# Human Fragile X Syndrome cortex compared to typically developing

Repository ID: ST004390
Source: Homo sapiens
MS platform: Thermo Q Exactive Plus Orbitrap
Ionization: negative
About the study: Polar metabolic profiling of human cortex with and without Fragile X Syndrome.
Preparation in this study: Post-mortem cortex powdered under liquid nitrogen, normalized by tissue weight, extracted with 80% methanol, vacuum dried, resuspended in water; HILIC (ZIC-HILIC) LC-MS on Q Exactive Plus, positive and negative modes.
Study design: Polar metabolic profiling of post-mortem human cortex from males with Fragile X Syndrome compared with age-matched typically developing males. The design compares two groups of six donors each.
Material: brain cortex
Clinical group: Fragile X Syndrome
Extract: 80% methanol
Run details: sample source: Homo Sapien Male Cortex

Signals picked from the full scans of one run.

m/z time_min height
244.066 10.83 6.9e4
228.051 10.83 6.0e4
313.004 10.83 4.6e4
220.899 10.83 4.6e4
400.907 10.83 4.0e4
145.061 10.83 3.4e4
588.076 10.86 7.4e4
262.076 10.86 1.3e5
80.964 10.88 6.0e4
329.028 10.88 3.5e4
413.033 10.88 3.4e4
111.008 10.91 2.1e5
74.992 10.91 1.4e5
259.013 10.91 1.0e5
122.035 10.91 3.5e4
134.017 10.91 3.4e4
137.060 10.91 3.3e4
202.072 10.91 2.8e4
667.065 10.91 2.8e4
199.969 10.93 2.1e5
132.029 10.93 1.4e5
145.050 10.93 6.1e4
157.051 10.93 4.3e4
198.923 10.93 2.9e4
302.065 10.94 7.0e4
113.034 10.95 1.5e5
275.018 10.96 5.0e4
88.987 10.98 2.3e5
288.950 10.98 1.0e5
397.038 10.98 7.9e4
334.090 10.98 3.2e4
278.034 10.98 3.0e4
89.020 11.00 4.5e4
185.056 11.00 4.1e4
269.039 11.00 3.6e4
287.954 11.00 2.9e4
219.051 11.00 2.9e4
103.002 11.03 1.0e5
355.088 11.03 4.7e4
296.952 11.03 3.0e4
210.972 11.05 5.2e4
216.135 11.05 4.5e4
463.986 11.05 4.0e4
293.045 11.08 2.9e5
107.035 11.08 1.7e5
204.998 11.08 1.5e5
91.029 11.08 5.5e4
116.982 11.08 4.8e4
464.000 11.08 4.3e4
118.040 11.08 4.1e4
191.010 11.08 4.0e4
157.051 11.08 3.6e4
136.051 11.08 3.3e4
133.051 11.08 3.1e4
147.067 11.08 2.8e4
345.025 11.08 3.5e4
338.989 11.10 1.7e5
105.018 11.10 4.9e4
124.050 11.10 2.8e4
118.941 11.13 1.7e5
348.903 11.13 7.5e4
371.975 11.13 4.9e4
213.143 11.13 4.0e4
270.926 11.15 7.5e4
194.936 11.15 6.8e4
191.028 11.15 5.7e4
232.883 11.15 3.3e4
294.049 11.15 3.0e4
450.949 11.15 2.8e4
372.971 11.15 1.4e5
98.955 11.17 2.4e5
194.927 11.17 1.7e5
294.994 11.17 1.7e5
129.018 11.17 1.6e5
87.007 11.17 1.5e5
136.939 11.17 6.0e4
98.963 11.17 4.7e4
293.997 11.17 4.5e4
330.892 11.17 3.7e4
252.915 11.18 1.3e5
118.941 11.20 2.2e5
216.919 11.20 9.4e4
188.056 11.20 6.2e4
148.051 11.20 5.7e4
121.051 11.20 4.6e4
105.045 11.20 4.3e4
97.958 11.20 4.2e4
134.035 11.20 3.8e4
218.905 11.20 3.6e4
216.909 11.22 2.8e5
625.187 11.22 2.4e5
173.008 11.22 2.0e5
79.956 11.22 1.0e5
112.011 11.22 4.7e4
336.868 11.22 3.8e4
191.011 11.25 5.3e4
89.020 11.25 4.0e4
238.901 11.25 3.3e4
254.904 11.25 2.8e4
120.056 11.27 6.0e4
